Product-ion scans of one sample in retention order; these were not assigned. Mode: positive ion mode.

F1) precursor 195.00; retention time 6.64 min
56.9689; 243
78.0417; 95
79.0523; 143
121.0643; 531
167.0700; 555
177.0526; 999

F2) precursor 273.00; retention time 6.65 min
55.9359; 101
128.9865; 690
143.0006; 646
181.0186; 999
183.0408; 731

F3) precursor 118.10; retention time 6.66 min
55.9340; 153
57.9379; 39
58.0644; 999
59.0728; 244
59.9314; 39
65.0372; 27
71.9292; 324
72.9366; 645
89.9408; 209
91.0556; 121

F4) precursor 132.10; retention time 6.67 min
55.9352; 193
56.9348; 156
61.9277; 62
62.9294; 243
71.9263; 144
72.9268; 42
72.9352; 322
73.9379; 93
89.0347; 74
89.9414; 37
90.0546; 56
90.9032; 999
105.0714; 142
113.9589; 63
117.0584; 440

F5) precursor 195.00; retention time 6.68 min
75.0481; 156
77.0372; 158
79.0511; 54
91.0510; 86
93.0692; 174
107.0513; 125
121.0615; 265
131.0885; 964
135.0858; 70
136.0432; 140
136.0506; 211
149.0594; 294
150.0507; 74
163.0746; 999
177.1670; 160

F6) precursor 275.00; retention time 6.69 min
99.9602; 208
126.9437; 234
139.9573; 737
215.9764; 610
217.0461; 612
257.1382; 999
257.1721; 999

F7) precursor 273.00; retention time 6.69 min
67.0515; 271
198.0822; 233
227.0328; 999
254.8673; 529

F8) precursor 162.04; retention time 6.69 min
68.0512; 52
70.0664; 126
73.0280; 999
116.0694; 145
144.0454; 133
144.0623; 95

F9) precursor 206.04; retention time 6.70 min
73.0325; 178
115.0566; 336
116.0580; 337
117.0715; 339
118.0659; 454
119.0654; 626
130.0587; 476
131.0683; 598
132.0799; 480
143.0670; 999
145.0841; 503
147.0629; 950
160.0843; 132
188.1030; 430
189.0745; 215

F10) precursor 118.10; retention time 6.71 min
55.0518; 30
55.9339; 220
56.0518; 47
58.0643; 999
59.0722; 249
71.9282; 316
72.0804; 90
72.9363; 837
76.9303; 91
89.9388; 186

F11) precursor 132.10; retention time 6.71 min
55.9332; 187
56.9343; 109
62.9277; 147
71.9277; 216
72.9370; 513
73.9368; 298
89.9447; 47
90.0398; 47
90.9028; 999
90.9347; 32
90.9453; 56
103.9505; 68
113.9569; 53
117.0692; 72

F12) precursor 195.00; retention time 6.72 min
77.0378; 87
77.0452; 349
79.0529; 354
91.0499; 285
121.0640; 164
135.0819; 520
149.0933; 971
149.0992; 121
163.0700; 127
177.0542; 265
177.0918; 999
177.1623; 795

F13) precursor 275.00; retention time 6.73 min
130.0607; 999
133.0998; 379
175.0825; 362
215.8643; 643
233.8351; 335
257.1256; 702

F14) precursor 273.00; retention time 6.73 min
53.9384; 158
72.9384; 734
119.0854; 235
135.0751; 999
158.9772; 813

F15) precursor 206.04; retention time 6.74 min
73.0252; 540
117.0516; 342
130.0605; 360
160.0935; 999
188.0738; 433

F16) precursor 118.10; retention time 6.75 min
55.9341; 194
58.0650; 999
59.0725; 252
59.9297; 34
71.9288; 315
72.9369; 713
76.9334; 58
89.9382; 210
91.0508; 159

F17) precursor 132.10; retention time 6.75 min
55.9331; 322
61.9299; 53
62.9283; 240
71.9282; 100
72.9341; 481
73.9378; 263
86.0934; 94
87.0480; 63
89.9406; 207
90.9022; 999
103.9507; 103
103.9586; 34
113.9531; 72

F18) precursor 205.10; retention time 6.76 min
91.0585; 132
115.0519; 887
118.0642; 531
143.0753; 82
146.0588; 708
149.0204; 252
159.0833; 999
188.0661; 284

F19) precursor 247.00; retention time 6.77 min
118.0624; 92
130.0700; 737
132.0819; 73
144.0829; 152
146.0590; 357
159.0892; 783
170.0678; 110
170.9940; 55
171.1030; 55
187.0907; 404
188.0693; 999
201.1001; 180
202.0882; 120
205.1039; 544
229.0836; 192

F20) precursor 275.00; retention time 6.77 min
84.9601; 228
96.9593; 101
98.9719; 104
110.9705; 81
112.9876; 536
128.9842; 29
140.9852; 641
144.9807; 186
152.9845; 275
156.9846; 97
158.9971; 756
160.9829; 163
161.0106; 98
170.9848; 34
172.9744; 237
187.0260; 106
188.9752; 371
201.0361; 146
243.0193; 401
257.0359; 41
257.0733; 206
273.0269; 999

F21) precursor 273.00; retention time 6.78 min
72.9348; 390
96.9727; 70
112.9680; 61
116.9265; 56
116.9631; 76
124.9668; 65
141.0007; 183
141.9766; 92
142.9738; 207
153.0392; 127
156.9975; 64
158.9721; 667
159.0101; 337
170.9691; 84
183.0114; 156
186.9678; 875
213.0234; 94
237.0247; 59
241.0084; 239
243.0259; 100
255.0323; 999
271.0224; 85

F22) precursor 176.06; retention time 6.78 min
55.9339; 999

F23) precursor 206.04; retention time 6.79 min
116.0738; 233
118.0677; 59
188.0687; 999

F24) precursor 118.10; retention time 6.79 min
55.9324; 71
58.0647; 999
59.0710; 227
59.9311; 49
71.9275; 84
72.9364; 364
76.9317; 37
89.9366; 60

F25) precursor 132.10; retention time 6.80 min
55.9350; 110
62.9292; 351
71.9225; 63
72.9313; 977
73.9359; 381
89.9378; 70
90.9045; 999

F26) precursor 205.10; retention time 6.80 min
55.0538; 133
67.0525; 147
91.0584; 601
115.0571; 964
117.0711; 584
118.0632; 831
132.0821; 517
146.0578; 886
188.0668; 999

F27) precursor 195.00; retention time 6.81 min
55.0164; 131
56.9610; 33
65.0359; 71
66.9831; 72
77.0376; 78
79.0521; 39
80.9637; 199
81.0354; 159
91.0524; 42
108.9991; 162
121.0612; 243
138.0647; 52
149.0936; 243
152.9836; 999
163.0796; 226
171.0031; 289

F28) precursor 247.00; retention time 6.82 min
130.0636; 344
131.0483; 461
146.0611; 547
148.0573; 245
159.0935; 952
188.0639; 138
201.0980; 999
203.0493; 143
205.0950; 576
229.0984; 152
229.1443; 305

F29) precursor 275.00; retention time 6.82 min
84.9580; 316
96.9543; 211
112.9923; 596
114.9807; 138
140.9846; 743
142.9595; 205
144.9606; 155
144.9786; 335
152.9916; 636
158.9935; 999
162.9940; 164
170.9888; 588
172.9693; 141
172.9843; 462
188.9695; 804
215.0114; 188
215.9739; 252
243.0053; 407
243.0235; 334
245.0334; 201
257.0700; 484
273.0243; 955

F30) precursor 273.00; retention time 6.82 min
72.9358; 107
96.9355; 111
114.9754; 61
116.9255; 61
141.0023; 196
142.9785; 170
142.9871; 61
157.0119; 57
158.9747; 391
159.0107; 259
169.0292; 59
170.9762; 104
183.0137; 282
186.9668; 999
204.9789; 49
214.9007; 66
215.0361; 100
225.0204; 51
237.0153; 52
241.0143; 158
243.0258; 124
255.0313; 873

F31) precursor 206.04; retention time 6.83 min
69.0707; 999
73.0306; 257
120.0416; 658
146.8876; 364

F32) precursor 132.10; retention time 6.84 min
55.9336; 283
56.9367; 121
62.9269; 106
71.9294; 328
72.9353; 509
73.9381; 241
89.9396; 293
90.9031; 999
90.9370; 64
90.9461; 76
103.0554; 54
103.9486; 163
113.9584; 28

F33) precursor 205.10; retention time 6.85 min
55.0535; 304
55.9345; 68
65.0411; 73
117.0623; 296
118.0629; 247
118.0747; 198
146.0590; 330
149.0220; 722
188.0687; 999

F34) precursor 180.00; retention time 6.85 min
138.9670; 999

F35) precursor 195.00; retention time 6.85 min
53.0366; 879
79.0535; 644
91.0525; 230
93.0657; 466
107.0819; 999
121.0978; 797
177.0917; 642

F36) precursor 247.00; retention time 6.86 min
118.0640; 117
124.0373; 180
129.0701; 123
132.0831; 124
174.0291; 71
183.0745; 73
188.0677; 999
229.1417; 490

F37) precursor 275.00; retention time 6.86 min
125.0992; 635
135.0505; 880
140.9609; 674
140.9769; 899
174.0562; 999

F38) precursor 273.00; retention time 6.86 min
105.0684; 503
117.0669; 133
158.9712; 696
159.0670; 619
186.9673; 336
219.1342; 999
237.0287; 189
255.0452; 588

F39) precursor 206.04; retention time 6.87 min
55.9356; 999

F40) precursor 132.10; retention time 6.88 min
55.9351; 142
56.9362; 105
62.9295; 158
71.9305; 214
72.9352; 327
73.9361; 190
89.9388; 85
90.9022; 999
90.9387; 142
103.9576; 183
113.9916; 64

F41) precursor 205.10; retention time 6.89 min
55.0502; 69
88.9075; 88
91.0565; 267
115.0550; 999
118.0655; 202
121.0272; 205
132.0782; 428
143.0714; 891
146.0591; 113
149.0265; 341
188.0687; 766

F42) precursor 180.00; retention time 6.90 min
180.0636; 749
180.1214; 999

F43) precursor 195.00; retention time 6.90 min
67.0561; 270
77.0340; 651
91.0540; 943
93.0681; 238
121.1007; 136
125.0613; 276
131.0832; 283
135.0439; 191
135.0792; 670
149.0942; 101
153.0948; 408
163.0769; 999
177.0847; 329
177.0931; 658

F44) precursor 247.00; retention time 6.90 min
118.0663; 242
120.0850; 999
133.0990; 171
170.0596; 629
183.0802; 301
201.1003; 420
201.1253; 315

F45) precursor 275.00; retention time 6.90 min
86.0009; 153
123.0411; 549
126.9508; 372
153.0577; 408
173.9640; 653
181.0841; 666
229.0785; 999

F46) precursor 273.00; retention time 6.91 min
95.0848; 915
169.0643; 813
255.0294; 999

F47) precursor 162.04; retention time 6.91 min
68.0498; 44
70.0637; 60
73.0279; 999
73.9291; 77
98.9607; 53
116.0739; 328
117.0631; 77
144.0632; 21

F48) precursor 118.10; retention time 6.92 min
55.9337; 322
56.0465; 23
56.9407; 75
58.0648; 999
59.0729; 283
65.0372; 63
71.9299; 257
72.9366; 867
89.9416; 209
91.0528; 162

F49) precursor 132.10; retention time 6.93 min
55.9343; 202
56.9345; 49
62.9283; 174
71.9284; 224
72.9363; 456
73.9376; 407
86.1024; 80
89.9415; 164
90.9034; 999
90.9393; 124
113.9585; 162

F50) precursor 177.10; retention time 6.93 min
55.9330; 134
57.9353; 136
72.9343; 458
91.0515; 213
93.0297; 86
94.9027; 610
121.0234; 295
135.9271; 313
149.0172; 328
149.0264; 999

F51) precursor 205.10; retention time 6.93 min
77.0384; 157
91.0515; 85
115.0516; 192
118.0641; 454
143.0738; 214
145.1058; 216
146.0567; 476
159.0838; 452
188.0722; 999

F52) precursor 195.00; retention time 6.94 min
55.0167; 45
77.0372; 319
91.0554; 231
93.0739; 117
97.0644; 179
121.0641; 267
131.0889; 139
149.1005; 999
153.1005; 225
176.9124; 242
177.0865; 242

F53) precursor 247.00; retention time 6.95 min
86.0978; 215
172.0628; 304
201.1030; 493
205.9342; 999

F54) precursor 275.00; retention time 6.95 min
55.0523; 63
77.0390; 296
121.0226; 186
121.0604; 418
122.9736; 374
125.8645; 95
127.0439; 571
149.0597; 999
163.0420; 215
171.0671; 441
181.0499; 341
257.1177; 406
257.1698; 135

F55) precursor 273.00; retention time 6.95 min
55.9312; 446
91.0505; 152
121.9756; 263
134.9800; 185
136.9957; 558
150.9736; 293
191.0113; 220
193.0289; 663
195.0049; 999
209.0180; 690
211.0305; 462
227.0396; 359
255.0282; 901

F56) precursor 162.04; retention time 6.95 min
60.0791; 50
70.0600; 36
70.0684; 127
73.0264; 999
99.9685; 64
116.0702; 376
144.0445; 26

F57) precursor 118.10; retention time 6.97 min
55.9333; 283
58.0648; 999
59.0737; 283
59.9274; 25
71.9287; 218
72.9370; 711
76.9287; 66
76.9334; 38
89.9372; 253

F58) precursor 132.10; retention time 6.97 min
55.9331; 134
56.9337; 125
62.9279; 219
71.9283; 428
72.9339; 973
73.9351; 130
86.0942; 115
89.9388; 505
90.9023; 999
90.9357; 210
102.9537; 56
103.9508; 84
104.0486; 84
113.9539; 88

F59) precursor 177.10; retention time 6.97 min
55.9337; 252
56.9419; 109
65.0357; 350
71.9316; 122
72.9393; 596
91.0536; 299
93.0313; 186
96.9600; 142
107.0885; 50
115.0521; 310
117.9273; 157
117.9360; 157
121.0345; 477
121.1029; 159
135.0792; 168
135.9227; 477
149.0225; 999
159.0777; 121

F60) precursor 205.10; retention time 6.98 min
91.0532; 204
115.0551; 460
117.0623; 464
118.0628; 854
130.0646; 163
145.9107; 86
146.0616; 173
149.0252; 261
188.0701; 999

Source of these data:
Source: Mus musculus
Mass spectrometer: ABI Sciex 5600 TripleTOF
This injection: genotype: wild type; material: serum; treatment: none (chow diet); chromatography: Reversed phase; ACQUITY UPLC BEH C18 (100 x 2.1mm,1.7um)
Project: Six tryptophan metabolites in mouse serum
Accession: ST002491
